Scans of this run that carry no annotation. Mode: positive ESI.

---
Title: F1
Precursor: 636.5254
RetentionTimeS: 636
peak_mz: [634.509, 633.606, 633.499, 632.492, 617.510, 354.270, 340.302, 339.292, 321.230, 305.185, 279.231, 195.145, 179.146, 169.128]
RelativeIntensity: [76, 20, 100, 32, 36, 12, 28, 74, 13, 13, 25, 11, 14, 17]

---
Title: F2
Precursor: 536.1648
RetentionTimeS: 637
peak_mz: [362.988, 344.976, 326.963, 322.067, 301.050, 300.067, 299.060, 284.027, 283.030, 282.277, 281.297, 281.052, 266.995, 241.091]
RelativeIntensity: [9, 18, 19, 11, 18, 16, 100, 14, 13, 23, 10, 58, 9, 10]

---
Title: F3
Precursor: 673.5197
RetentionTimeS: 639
peak_mz: [671.493, 670.509, 498.380, 497.381, 425.321, 353.259, 338.236, 337.236, 266.184, 265.177, 209.151, 194.123, 193.123, 177.089]
RelativeIntensity: [9, 5, 6, 28, 16, 12, 13, 81, 10, 47, 6, 9, 29, 100]

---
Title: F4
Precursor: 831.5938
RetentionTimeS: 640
peak_mz: [831.596, 829.590, 828.592, 827.602, 660.482, 589.481, 505.360, 467.372, 366.230, 365.222, 331.191, 310.279, 309.278, 275.200]
RelativeIntensity: [100, 17, 5, 14, 5, 4, 3, 3, 4, 6, 3, 3, 6, 3]

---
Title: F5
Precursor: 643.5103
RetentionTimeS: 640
peak_mz: [513.262, 498.380, 497.377, 362.349, 353.268, 339.246, 338.240, 337.235, 265.179, 240.061, 193.119, 179.105, 178.091, 177.087]
RelativeIntensity: [6, 20, 59, 8, 11, 5, 14, 92, 15, 5, 87, 5, 24, 100]

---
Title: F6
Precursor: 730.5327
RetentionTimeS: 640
peak_mz: [730.523, 728.526, 728.001, 660.527, 591.532, 590.516, 589.517, 564.503, 563.508, 473.292, 428.215, 371.172, 193.125, 173.137]
RelativeIntensity: [15, 14, 20, 13, 16, 25, 100, 18, 13, 11, 12, 14, 15, 18]

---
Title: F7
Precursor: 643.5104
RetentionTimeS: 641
peak_mz: [545.470, 499.386, 498.379, 497.379, 353.270, 338.245, 337.232, 323.218, 313.271, 265.178, 213.075, 194.121, 193.121, 177.088]
RelativeIntensity: [4, 6, 14, 26, 10, 7, 100, 7, 8, 11, 4, 7, 77, 64]

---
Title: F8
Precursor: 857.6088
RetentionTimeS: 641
peak_mz: [857.610, 855.601, 802.587, 655.491, 616.527, 523.403, 496.400, 495.400, 408.170, 368.181, 366.233, 311.116, 309.096, 293.103]
RelativeIntensity: [100, 11, 5, 5, 4, 5, 6, 9, 5, 4, 5, 23, 10, 6]

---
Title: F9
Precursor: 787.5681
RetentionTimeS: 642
peak_mz: [787.571, 785.582, 785.548, 784.557, 658.504, 657.498, 613.472, 575.504, 533.332, 493.347, 311.203, 309.276, 195.010, 184.074]
RelativeIntensity: [100, 10, 12, 12, 6, 7, 7, 7, 6, 7, 6, 6, 7, 5]

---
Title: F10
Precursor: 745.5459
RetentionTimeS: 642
peak_mz: [743.538, 742.510, 633.388, 604.582, 604.531, 603.536, 585.446, 467.388, 433.229, 319.259, 309.129, 291.190, 265.254, 195.005]
RelativeIntensity: [64, 18, 9, 10, 39, 100, 13, 8, 9, 8, 10, 9, 17, 16]

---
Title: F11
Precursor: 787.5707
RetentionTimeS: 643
peak_mz: [787.572, 785.572, 784.559, 657.515, 629.461, 617.502, 615.503, 533.349, 493.348, 492.328, 491.338, 475.342, 469.320, 309.275]
RelativeIntensity: [100, 12, 6, 5, 4, 4, 5, 4, 3, 4, 6, 4, 6, 4]

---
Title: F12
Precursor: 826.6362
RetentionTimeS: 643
peak_mz: [824.567, 657.504, 589.487, 551.355, 535.365, 509.402, 498.383, 497.391, 467.375, 413.246, 397.263, 293.213, 275.205, 227.128]
RelativeIntensity: [53, 50, 54, 40, 86, 37, 69, 42, 94, 42, 44, 100, 49, 42]

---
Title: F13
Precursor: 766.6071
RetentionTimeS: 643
peak_mz: [764.610, 764.546, 763.606, 763.538, 625.516, 603.543, 577.517, 509.341, 483.371, 480.384, 474.374, 451.339, 198.978, 183.137]
RelativeIntensity: [52, 69, 100, 43, 45, 52, 43, 46, 47, 46, 57, 44, 61, 62]

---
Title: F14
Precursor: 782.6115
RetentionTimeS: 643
peak_mz: [780.580, 779.583, 641.422, 591.500, 515.380, 493.358, 475.342, 469.353, 339.283, 313.268, 279.234, 214.113, 213.114, 184.068]
RelativeIntensity: [48, 48, 56, 100, 82, 49, 61, 63, 56, 60, 52, 56, 94, 72]

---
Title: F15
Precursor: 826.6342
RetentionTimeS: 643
peak_mz: [824.614, 653.477, 605.466, 551.358, 543.334, 535.398, 498.387, 497.383, 468.372, 467.372, 453.285, 414.264, 309.272, 293.216]
RelativeIntensity: [45, 30, 36, 53, 37, 34, 47, 67, 40, 74, 31, 35, 31, 100]

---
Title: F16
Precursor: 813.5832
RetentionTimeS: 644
peak_mz: [813.586, 811.569, 643.495, 601.505, 558.359, 531.328, 517.340, 496.389, 495.361, 493.348, 366.115, 351.269, 333.206, 213.107]
RelativeIntensity: [100, 23, 8, 9, 7, 8, 10, 8, 18, 12, 10, 8, 8, 7]

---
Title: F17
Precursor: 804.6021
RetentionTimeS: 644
peak_mz: [804.600, 802.602, 801.575, 800.571, 745.562, 632.492, 617.521, 547.357, 509.346, 508.408, 431.304, 273.189, 227.125, 217.105]
RelativeIntensity: [53, 58, 100, 43, 12, 15, 21, 13, 15, 13, 11, 11, 11, 20]

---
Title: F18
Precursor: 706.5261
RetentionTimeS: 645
peak_mz: [706.526, 704.697, 692.482, 691.485, 605.464, 595.404, 594.403, 591.530, 580.357, 565.345, 564.507, 563.497, 530.385, 474.314]
RelativeIntensity: [100, 8, 10, 25, 8, 13, 38, 8, 9, 8, 29, 65, 10, 14]

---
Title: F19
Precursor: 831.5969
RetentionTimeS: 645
peak_mz: [831.593, 829.589, 828.592, 578.111, 572.362, 547.360, 467.378, 368.256, 335.215, 328.251, 293.217, 284.020, 279.228, 265.257]
RelativeIntensity: [100, 73, 11, 8, 8, 9, 8, 10, 9, 9, 8, 9, 9, 8]

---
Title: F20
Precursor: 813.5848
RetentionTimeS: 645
peak_mz: [813.585, 811.662, 810.582, 783.588, 707.475, 552.437, 546.371, 545.452, 491.330, 359.181, 348.215, 293.213, 278.213, 213.114]
RelativeIntensity: [100, 13, 8, 15, 9, 9, 12, 12, 11, 10, 10, 9, 11, 15]

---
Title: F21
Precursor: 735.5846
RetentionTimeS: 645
peak_mz: [735.592, 652.539, 651.542, 624.466, 540.411, 521.393, 494.410, 410.277, 409.286, 392.260, 391.260, 279.140, 278.150, 233.134]
RelativeIntensity: [36, 12, 16, 11, 11, 41, 14, 23, 14, 38, 100, 10, 10, 12]

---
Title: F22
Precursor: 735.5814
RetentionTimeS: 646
peak_mz: [735.574, 733.431, 732.420, 591.537, 541.414, 539.409, 523.393, 493.397, 409.272, 392.259, 391.258, 297.165, 279.134, 251.134]
RelativeIntensity: [25, 15, 32, 13, 15, 31, 17, 31, 18, 45, 100, 13, 34, 20]

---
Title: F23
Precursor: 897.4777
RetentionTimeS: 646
peak_mz: [711.283, 676.372, 675.354, 621.312, 620.300, 619.287, 565.259, 564.231, 563.226, 416.175, 415.172, 398.166, 219.175, 203.131]
RelativeIntensity: [24, 9, 28, 16, 10, 87, 11, 29, 100, 8, 26, 8, 12, 8]

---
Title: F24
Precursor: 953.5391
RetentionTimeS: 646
peak_mz: [785.508, 732.396, 731.428, 711.283, 676.364, 675.360, 621.291, 620.286, 619.287, 565.252, 564.217, 563.230, 471.244, 416.183]
RelativeIntensity: [15, 21, 20, 22, 18, 100, 19, 20, 54, 18, 18, 70, 14, 26]

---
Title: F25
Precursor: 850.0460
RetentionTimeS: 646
peak_mz: [816.620, 810.001, 809.002, 808.004, 530.367, 492.371, 375.284, 363.166, 355.069, 297.083]
RelativeIntensity: [10, 11, 13, 100, 6, 6, 10, 12, 10, 7]

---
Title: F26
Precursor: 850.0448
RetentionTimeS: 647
peak_mz: [847.633, 809.996, 809.000, 807.992, 595.385, 591.508, 537.375, 524.425, 361.024, 360.151, 359.016, 355.065, 348.153, 275.203]
RelativeIntensity: [9, 15, 20, 100, 10, 12, 14, 9, 11, 13, 16, 19, 14, 9]

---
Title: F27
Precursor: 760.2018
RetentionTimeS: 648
peak_mz: [758.579, 757.575, 508.363, 371.100, 360.024, 359.026, 356.073, 355.067, 300.061, 299.062, 285.011, 226.046, 225.045, 223.061]
RelativeIntensity: [30, 34, 23, 25, 33, 25, 35, 100, 40, 64, 40, 24, 37, 64]

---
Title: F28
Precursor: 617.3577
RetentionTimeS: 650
peak_mz: [614.585, 600.467, 450.371, 371.063, 363.363, 353.120, 347.081, 337.148, 336.134, 310.144, 290.185, 277.230, 247.246, 219.176]
RelativeIntensity: [16, 19, 14, 14, 18, 13, 14, 15, 16, 18, 18, 16, 20, 100]

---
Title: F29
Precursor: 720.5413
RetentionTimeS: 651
peak_mz: [720.538, 610.421, 609.421, 608.416, 579.533, 578.519, 577.518, 549.478, 549.392, 548.394, 502.387, 496.302, 437.274, 436.278]
RelativeIntensity: [100, 6, 17, 47, 6, 30, 50, 5, 5, 14, 6, 7, 6, 5]

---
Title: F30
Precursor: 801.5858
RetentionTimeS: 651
peak_mz: [801.585, 799.572, 798.599, 782.561, 767.585, 613.474, 547.365, 524.366, 507.366, 505.348, 498.285, 483.368, 227.126, 184.068]
RelativeIntensity: [100, 14, 6, 3, 5, 7, 3, 4, 6, 5, 3, 4, 11, 3]

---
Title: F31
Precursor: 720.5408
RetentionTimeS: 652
peak_mz: [720.539, 609.421, 608.412, 603.540, 578.523, 577.519, 548.392, 497.298, 496.286, 436.269, 339.282, 324.155, 313.273, 232.134]
RelativeIntensity: [100, 26, 51, 11, 33, 65, 6, 7, 20, 15, 10, 6, 14, 7]

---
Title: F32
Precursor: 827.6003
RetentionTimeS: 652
peak_mz: [827.598, 825.592, 771.611, 641.512, 639.488, 531.362, 510.390, 509.384, 507.372, 399.334, 339.293, 228.131, 227.125, 169.130]
RelativeIntensity: [100, 16, 6, 7, 5, 5, 8, 7, 9, 4, 5, 6, 6, 5]

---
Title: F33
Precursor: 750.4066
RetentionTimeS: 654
peak_mz: [748.540, 734.529, 733.521, 713.387, 712.383, 711.378, 710.380, 709.380, 691.481, 611.499, 565.343, 563.458, 251.203, 195.004]
RelativeIntensity: [3, 2, 3, 3, 18, 42, 49, 100, 2, 3, 2, 3, 2, 3]

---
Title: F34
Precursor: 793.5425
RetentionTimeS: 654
peak_mz: [793.544, 791.592, 790.607, 618.431, 592.494, 591.497, 483.368, 339.291, 313.269, 293.215, 279.229, 277.217, 227.127, 219.164]
RelativeIntensity: [100, 27, 17, 11, 13, 19, 14, 11, 16, 13, 14, 12, 13, 11]

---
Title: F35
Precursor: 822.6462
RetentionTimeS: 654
peak_mz: [787.604, 772.611, 771.610, 650.497, 617.512, 601.510, 523.361, 510.389, 509.386, 507.364, 505.346, 279.233, 251.237, 227.125]
RelativeIntensity: [29, 23, 29, 25, 65, 21, 81, 25, 100, 58, 31, 20, 30, 57]

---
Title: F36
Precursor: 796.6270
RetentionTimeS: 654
peak_mz: [794.550, 793.546, 766.624, 766.584, 592.507, 591.499, 523.364, 505.343, 484.367, 483.370, 317.209, 313.274, 279.228, 179.109]
RelativeIntensity: [97, 100, 15, 19, 16, 63, 81, 21, 34, 63, 17, 14, 44, 15]

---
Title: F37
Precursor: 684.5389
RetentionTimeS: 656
peak_mz: [682.622, 664.457, 564.495, 563.495, 357.319, 341.298, 301.218, 296.115, 275.196, 239.056, 231.086, 221.041, 195.066, 193.049]
RelativeIntensity: [8, 7, 8, 9, 7, 10, 7, 7, 7, 100, 9, 26, 31, 14]

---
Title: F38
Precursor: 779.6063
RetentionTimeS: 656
peak_mz: [777.544, 776.560, 591.495, 590.479, 589.482, 493.387, 479.333, 465.350, 356.069, 355.066, 353.267, 251.199, 246.148, 183.138]
RelativeIntensity: [100, 26, 30, 25, 48, 28, 27, 28, 28, 33, 28, 35, 33, 25]

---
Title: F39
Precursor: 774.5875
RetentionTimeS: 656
peak_mz: [774.596, 772.578, 771.564, 589.484, 429.091, 343.021, 299.068, 294.990, 286.016, 285.097, 267.087, 249.074, 221.088, 219.174]
RelativeIntensity: [100, 99, 79, 41, 26, 39, 40, 28, 30, 36, 69, 28, 47, 50]

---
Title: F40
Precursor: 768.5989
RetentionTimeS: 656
peak_mz: [766.573, 603.543, 577.516, 526.419, 481.322, 480.330, 474.374, 442.278, 424.276, 368.204, 350.197, 279.226, 278.137, 266.140]
RelativeIntensity: [78, 46, 37, 33, 35, 95, 44, 41, 74, 39, 100, 35, 45, 46]

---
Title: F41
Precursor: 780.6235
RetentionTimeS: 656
peak_mz: [777.556, 591.497, 589.480, 501.320, 493.385, 489.352, 479.336, 467.376, 336.139, 318.130, 316.122, 246.148, 244.133, 227.131]
RelativeIntensity: [34, 32, 43, 34, 36, 33, 59, 34, 100, 42, 38, 72, 29, 35]

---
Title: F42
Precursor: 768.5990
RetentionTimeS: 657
peak_mz: [766.620, 766.569, 723.494, 625.520, 554.403, 480.336, 452.338, 442.279, 424.269, 391.275, 350.193, 322.129, 304.115, 278.141]
RelativeIntensity: [35, 55, 35, 56, 34, 42, 32, 26, 72, 33, 27, 75, 29, 100]

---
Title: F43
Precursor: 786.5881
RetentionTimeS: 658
peak_mz: [786.582, 784.572, 783.575, 675.471, 674.455, 640.497, 639.490, 560.327, 479.338, 337.151, 313.280, 309.280, 290.147, 194.996]
RelativeIntensity: [100, 19, 8, 3, 6, 3, 4, 3, 3, 4, 4, 6, 3, 3]

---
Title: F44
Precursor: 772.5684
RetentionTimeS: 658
peak_mz: [772.572, 770.673, 770.553, 769.556, 660.437, 555.408, 520.370, 519.362, 456.377, 425.273, 391.282, 339.249, 335.219, 279.154]
RelativeIntensity: [100, 13, 48, 30, 12, 16, 13, 20, 14, 17, 30, 13, 37, 15]

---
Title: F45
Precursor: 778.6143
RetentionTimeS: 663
peak_mz: [776.602, 776.540, 775.596, 774.595, 589.481, 505.351, 479.340, 467.372, 359.024, 336.144, 334.126, 318.132, 290.137, 246.148]
RelativeIntensity: [49, 40, 100, 34, 33, 61, 33, 27, 30, 75, 32, 37, 63, 28]

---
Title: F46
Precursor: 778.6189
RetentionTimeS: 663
peak_mz: [776.597, 775.592, 774.586, 659.525, 617.508, 505.347, 355.073, 336.146, 318.131, 308.153, 290.138, 277.216, 246.154, 244.133]
RelativeIntensity: [79, 70, 37, 44, 36, 35, 51, 100, 51, 34, 64, 55, 86, 47]

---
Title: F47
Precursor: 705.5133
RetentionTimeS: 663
peak_mz: [703.573, 703.516, 702.687, 691.481, 646.505, 580.364, 579.357, 564.503, 563.502, 453.224, 359.036, 357.076, 355.065, 299.056]
RelativeIntensity: [20, 55, 18, 47, 20, 23, 56, 34, 100, 61, 22, 18, 40, 18]

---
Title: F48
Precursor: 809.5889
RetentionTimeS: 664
peak_mz: [809.589, 806.518, 683.551, 637.477, 617.510, 589.472, 527.329, 493.391, 478.413, 335.227, 278.215, 277.206, 203.134, 185.136]
RelativeIntensity: [100, 6, 6, 8, 8, 9, 18, 7, 8, 9, 7, 6, 6, 6]

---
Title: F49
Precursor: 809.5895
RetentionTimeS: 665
peak_mz: [809.587, 807.573, 805.602, 637.480, 592.499, 590.486, 577.502, 537.370, 528.348, 527.330, 509.352, 507.360, 219.208, 183.136]
RelativeIntensity: [100, 10, 9, 16, 7, 6, 7, 7, 7, 10, 11, 7, 7, 8]

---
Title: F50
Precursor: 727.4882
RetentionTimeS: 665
peak_mz: [727.487, 725.464, 684.437, 671.536, 659.515, 589.514, 586.492, 581.358, 580.367, 564.512, 563.505, 351.182, 336.199, 241.197]
RelativeIntensity: [100, 8, 10, 9, 22, 13, 11, 10, 9, 13, 19, 6, 7, 7]

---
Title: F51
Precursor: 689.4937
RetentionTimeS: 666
peak_mz: [689.492, 687.567, 633.510, 579.388, 578.372, 577.367, 466.252, 465.246, 413.341, 377.318, 297.138, 241.067, 223.060, 221.044]
RelativeIntensity: [100, 6, 4, 5, 5, 23, 3, 6, 3, 3, 3, 9, 3, 3]

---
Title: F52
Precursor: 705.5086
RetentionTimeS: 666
peak_mz: [703.551, 703.503, 702.576, 691.496, 646.509, 645.501, 634.505, 580.355, 579.356, 564.503, 563.501, 453.212, 359.027, 327.071]
RelativeIntensity: [71, 31, 33, 29, 32, 30, 43, 38, 77, 49, 100, 60, 30, 29]

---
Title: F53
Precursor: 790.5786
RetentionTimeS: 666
peak_mz: [790.572, 788.568, 787.579, 786.573, 678.460, 678.419, 661.528, 618.517, 479.363, 355.069, 339.285, 333.214, 279.084, 277.212]
RelativeIntensity: [100, 28, 44, 33, 16, 6, 8, 8, 14, 7, 12, 7, 7, 9]

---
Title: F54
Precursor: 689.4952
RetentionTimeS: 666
peak_mz: [689.497, 687.688, 687.554, 686.543, 633.513, 578.381, 577.369, 551.496, 465.257, 395.329, 377.320, 241.069, 223.057, 195.063]
RelativeIntensity: [100, 8, 13, 11, 23, 18, 39, 15, 8, 14, 12, 32, 14, 11]

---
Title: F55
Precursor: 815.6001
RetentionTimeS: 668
peak_mz: [815.591, 813.588, 813.530, 812.599, 615.481, 561.361, 518.316, 507.408, 494.350, 335.260, 313.277, 293.217, 249.088, 178.096]
RelativeIntensity: [100, 62, 9, 14, 7, 8, 9, 8, 10, 10, 8, 10, 7, 11]

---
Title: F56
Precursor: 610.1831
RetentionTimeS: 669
peak_mz: [418.996, 415.039, 400.985, 373.080, 357.067, 356.072, 355.069, 344.979, 299.060, 286.012, 285.009, 266.998, 239.094, 221.086]
RelativeIntensity: [18, 19, 19, 12, 24, 30, 100, 12, 55, 14, 54, 19, 35, 13]

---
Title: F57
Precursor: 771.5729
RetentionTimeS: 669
peak_mz: [771.573, 769.612, 769.573, 615.498, 613.481, 575.501, 515.340, 480.322, 477.358, 475.341, 453.364, 442.287, 424.271, 294.130]
RelativeIntensity: [100, 4, 4, 4, 6, 5, 13, 7, 5, 11, 5, 4, 6, 8]

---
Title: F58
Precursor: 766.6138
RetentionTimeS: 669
peak_mz: [706.510, 592.502, 591.500, 579.355, 575.506, 495.361, 477.363, 474.390, 454.360, 453.356, 424.271, 313.276, 251.238, 215.131]
RelativeIntensity: [37, 48, 36, 35, 40, 58, 45, 38, 67, 100, 47, 31, 31, 30]

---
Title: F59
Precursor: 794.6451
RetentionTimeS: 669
peak_mz: [792.576, 791.576, 790.585, 727.506, 617.534, 603.546, 601.523, 494.353, 493.356, 480.376, 479.367, 477.357, 279.232, 217.193]
RelativeIntensity: [84, 100, 76, 33, 46, 32, 53, 41, 43, 82, 58, 45, 80, 33]

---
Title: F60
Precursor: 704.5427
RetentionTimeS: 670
peak_mz: [704.542, 580.364, 579.359, 563.502, 462.286, 435.296, 434.292, 350.160, 322.163, 304.155, 287.143, 286.144, 276.167, 190.123]
RelativeIntensity: [42, 28, 53, 31, 85, 37, 100, 33, 70, 62, 44, 81, 24, 30]

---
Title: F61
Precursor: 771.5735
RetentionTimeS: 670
peak_mz: [771.571, 769.536, 613.496, 591.489, 515.330, 481.338, 480.327, 477.346, 453.351, 442.277, 424.273, 351.200, 319.227, 195.006]
RelativeIntensity: [100, 4, 8, 4, 8, 7, 10, 5, 8, 8, 7, 5, 8, 5]

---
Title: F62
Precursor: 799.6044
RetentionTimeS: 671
peak_mz: [799.603, 797.589, 766.572, 719.481, 640.488, 639.517, 618.541, 602.545, 521.452, 518.369, 501.357, 467.394, 451.351, 319.227]
RelativeIntensity: [100, 76, 11, 6, 4, 10, 7, 6, 5, 5, 5, 4, 5, 4]

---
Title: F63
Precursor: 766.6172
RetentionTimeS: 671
peak_mz: [705.557, 705.502, 591.493, 494.363, 493.349, 480.334, 479.374, 453.359, 424.271, 353.266, 313.265, 279.229, 233.229, 183.136]
RelativeIntensity: [21, 50, 100, 24, 85, 30, 20, 84, 43, 26, 19, 32, 24, 37]

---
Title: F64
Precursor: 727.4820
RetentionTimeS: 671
peak_mz: [727.481, 725.593, 725.488, 707.495, 706.494, 660.523, 659.529, 589.516, 581.365, 580.358, 563.507, 441.292, 299.198, 195.002]
RelativeIntensity: [100, 3, 4, 5, 6, 6, 3, 3, 3, 4, 5, 3, 4, 6]

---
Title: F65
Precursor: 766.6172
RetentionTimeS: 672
peak_mz: [764.553, 706.509, 705.500, 592.497, 591.502, 580.367, 575.498, 494.355, 493.348, 480.329, 477.351, 453.360, 424.274, 279.233]
RelativeIntensity: [17, 33, 30, 20, 19, 16, 17, 22, 100, 26, 20, 28, 17, 41]

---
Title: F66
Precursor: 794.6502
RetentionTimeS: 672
peak_mz: [792.607, 791.585, 790.562, 639.496, 617.534, 617.500, 601.521, 493.351, 480.381, 479.377, 477.364, 339.285, 251.234, 183.135]
RelativeIntensity: [46, 43, 56, 36, 47, 37, 40, 73, 54, 100, 44, 35, 65, 44]

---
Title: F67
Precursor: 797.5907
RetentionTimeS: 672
peak_mz: [797.591, 795.577, 795.528, 640.498, 639.489, 502.361, 501.349, 497.380, 481.397, 480.373, 479.372, 339.292, 320.226, 319.222]
RelativeIntensity: [100, 4, 4, 5, 7, 3, 4, 3, 4, 5, 10, 5, 5, 7]

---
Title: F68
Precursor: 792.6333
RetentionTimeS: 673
peak_mz: [790.580, 789.585, 788.609, 759.620, 618.511, 617.518, 494.365, 493.347, 481.389, 480.373, 479.370, 279.231, 247.241, 183.133]
RelativeIntensity: [100, 54, 50, 26, 29, 80, 39, 67, 28, 35, 69, 35, 31, 26]

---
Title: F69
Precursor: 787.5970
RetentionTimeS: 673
peak_mz: [787.605, 786.050, 785.584, 784.582, 783.571, 700.464, 678.451, 615.487, 613.501, 578.352, 533.344, 529.331, 313.296, 212.113]
RelativeIntensity: [100, 7, 42, 15, 9, 6, 7, 6, 8, 6, 6, 7, 7, 6]

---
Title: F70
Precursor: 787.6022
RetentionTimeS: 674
peak_mz: [787.597, 785.572, 784.574, 783.579, 727.486, 532.363, 491.384, 467.364, 405.354, 277.216, 263.089, 249.108, 223.083, 213.084]
RelativeIntensity: [100, 27, 13, 9, 12, 6, 4, 5, 4, 5, 4, 4, 4, 5]

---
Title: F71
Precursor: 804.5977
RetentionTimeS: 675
peak_mz: [804.601, 802.645, 802.590, 801.577, 800.599, 745.561, 617.517, 615.503, 547.399, 540.336, 405.259, 321.236, 211.848, 201.018]
RelativeIntensity: [100, 11, 17, 26, 48, 15, 14, 12, 16, 13, 11, 11, 11, 11]

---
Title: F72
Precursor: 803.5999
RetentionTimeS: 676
peak_mz: [803.598, 801.600, 800.605, 799.595, 631.522, 616.501, 547.367, 522.303, 506.353, 505.348, 499.170, 251.242, 234.229, 184.072]
RelativeIntensity: [100, 20, 23, 21, 6, 7, 11, 6, 7, 12, 5, 5, 6, 11]

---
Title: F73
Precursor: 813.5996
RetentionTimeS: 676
peak_mz: [813.601, 811.586, 810.579, 586.530, 561.369, 557.348, 533.346, 515.361, 496.370, 404.799, 375.267, 321.245, 239.231, 214.148]
RelativeIntensity: [100, 30, 10, 6, 6, 6, 10, 6, 6, 6, 6, 8, 7, 7]

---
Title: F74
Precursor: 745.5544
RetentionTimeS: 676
peak_mz: [745.557, 743.684, 743.506, 741.508, 635.468, 604.521, 603.537, 496.825, 437.338, 363.228, 353.284, 311.309, 197.082, 195.001]
RelativeIntensity: [100, 18, 56, 33, 34, 20, 27, 19, 19, 19, 27, 18, 32, 33]

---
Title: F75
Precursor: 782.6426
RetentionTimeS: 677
peak_mz: [727.477, 611.479, 591.521, 575.501, 511.382, 508.366, 507.368, 493.386, 491.380, 480.321, 468.379, 467.370, 340.213, 279.230]
RelativeIntensity: [63, 57, 44, 50, 75, 70, 96, 89, 71, 88, 92, 100, 54, 63]

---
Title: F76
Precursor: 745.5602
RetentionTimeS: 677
peak_mz: [745.557, 743.516, 726.126, 603.530, 592.478, 578.527, 551.492, 550.479, 549.487, 491.357, 453.242, 217.164, 195.003, 176.987]
RelativeIntensity: [100, 28, 12, 19, 13, 15, 11, 15, 15, 14, 13, 11, 17, 11]

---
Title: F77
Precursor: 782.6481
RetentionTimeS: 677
peak_mz: [728.513, 576.519, 575.501, 529.343, 508.388, 507.358, 501.318, 492.373, 491.371, 480.334, 469.376, 468.378, 467.366, 279.236]
RelativeIntensity: [26, 25, 82, 40, 35, 29, 25, 26, 100, 53, 27, 80, 83, 28]

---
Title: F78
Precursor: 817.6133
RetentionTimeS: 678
peak_mz: [817.605, 815.593, 815.084, 815.041, 814.617, 813.588, 733.541, 641.527, 539.396, 531.371, 493.380, 297.282, 237.124, 185.114]
RelativeIntensity: [100, 76, 10, 10, 42, 38, 9, 8, 9, 9, 11, 8, 8, 10]

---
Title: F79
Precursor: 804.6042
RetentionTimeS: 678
peak_mz: [804.597, 802.571, 801.626, 800.612, 800.583, 499.693, 493.387, 403.155, 322.273, 321.233, 245.141, 208.090, 198.144, 193.127]
RelativeIntensity: [100, 20, 35, 28, 24, 14, 22, 14, 15, 17, 13, 15, 13, 17]

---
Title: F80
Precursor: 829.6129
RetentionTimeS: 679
peak_mz: [829.613, 827.610, 827.558, 826.627, 826.593, 825.581, 810.452, 773.574, 771.640, 730.960, 641.513, 533.378, 531.376, 343.232]
RelativeIntensity: [100, 10, 12, 11, 11, 10, 9, 11, 15, 10, 14, 12, 19, 9]

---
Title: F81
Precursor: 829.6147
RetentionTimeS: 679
peak_mz: [829.615, 827.596, 826.618, 826.579, 773.587, 706.517, 623.067, 607.401, 548.361, 547.344, 531.367, 525.323, 352.255, 225.055]
RelativeIntensity: [100, 34, 10, 14, 9, 10, 11, 9, 8, 9, 12, 11, 13, 16]

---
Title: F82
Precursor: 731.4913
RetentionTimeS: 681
peak_mz: [729.552, 729.481, 728.492, 727.486, 692.419, 688.456, 687.438, 686.436, 647.417, 607.395, 589.515, 552.326, 551.317, 495.266]
RelativeIntensity: [21, 36, 84, 35, 19, 22, 99, 100, 22, 21, 27, 19, 20, 28]

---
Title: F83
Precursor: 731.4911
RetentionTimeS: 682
peak_mz: [729.569, 729.489, 728.483, 727.481, 722.379, 691.405, 687.442, 686.434, 666.313, 648.417, 647.421, 607.392, 551.323, 240.244]
RelativeIntensity: [26, 15, 98, 59, 17, 23, 100, 94, 13, 14, 39, 35, 46, 13]

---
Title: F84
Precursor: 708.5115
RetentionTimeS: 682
peak_mz: [706.512, 705.504, 664.450, 608.396, 607.386, 579.364, 565.338, 552.335, 551.327, 496.263, 495.266, 454.226, 453.214, 327.079]
RelativeIntensity: [53, 51, 22, 51, 100, 45, 26, 61, 93, 33, 93, 31, 21, 28]

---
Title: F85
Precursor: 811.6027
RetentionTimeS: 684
peak_mz: [811.605, 809.597, 685.428, 641.499, 640.485, 639.490, 617.522, 530.353, 529.353, 516.378, 515.369, 494.387, 319.224, 252.239]
RelativeIntensity: [100, 5, 4, 5, 6, 6, 3, 3, 7, 5, 7, 4, 11, 3]

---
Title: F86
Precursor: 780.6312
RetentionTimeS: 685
peak_mz: [777.582, 663.458, 608.394, 607.385, 551.328, 536.962, 507.369, 495.268, 468.378, 467.377, 356.077, 313.278, 261.220, 251.235]
RelativeIntensity: [35, 36, 43, 100, 75, 43, 100, 75, 61, 33, 33, 33, 31, 55]

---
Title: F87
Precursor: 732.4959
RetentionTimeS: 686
peak_mz: [730.542, 730.499, 729.864, 729.477, 728.479, 608.390, 593.373, 589.523, 575.502, 551.311, 331.272, 256.076, 215.050, 183.103]
RelativeIntensity: [21, 44, 13, 54, 100, 13, 17, 31, 18, 14, 14, 17, 15, 17]

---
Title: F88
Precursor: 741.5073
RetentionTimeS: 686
peak_mz: [741.505, 739.450, 698.486, 685.440, 603.530, 600.501, 599.489, 590.527, 578.522, 577.526, 550.494, 309.146, 285.143, 177.166]
RelativeIntensity: [100, 11, 13, 29, 13, 28, 22, 11, 13, 20, 14, 12, 12, 10]

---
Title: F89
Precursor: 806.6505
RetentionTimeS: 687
peak_mz: [804.664, 804.588, 803.600, 802.593, 649.477, 618.512, 617.510, 508.368, 507.368, 494.384, 493.384, 279.233, 263.237, 229.139]
RelativeIntensity: [29, 38, 22, 48, 21, 36, 65, 21, 100, 19, 30, 33, 19, 20]

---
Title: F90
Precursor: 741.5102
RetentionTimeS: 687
peak_mz: [741.504, 739.582, 699.472, 697.472, 686.422, 617.516, 599.505, 595.500, 578.535, 577.513, 551.316, 549.489, 259.251, 195.000]
RelativeIntensity: [100, 8, 6, 14, 7, 8, 29, 7, 8, 13, 6, 8, 9, 10]

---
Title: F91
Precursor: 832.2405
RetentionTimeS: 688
peak_mz: [830.612, 829.617, 828.604, 415.039, 360.029, 359.026, 356.070, 355.068, 344.971, 301.060, 299.059, 295.104, 281.048, 221.083]
RelativeIntensity: [59, 98, 37, 33, 22, 24, 29, 100, 22, 31, 87, 26, 21, 30]

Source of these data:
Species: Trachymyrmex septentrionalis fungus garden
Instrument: maXis
Extract: dichloromethane/methanol
Method: C18 reversed phase, ESI, maXis Q-TOF
Material: fungus garden
Title: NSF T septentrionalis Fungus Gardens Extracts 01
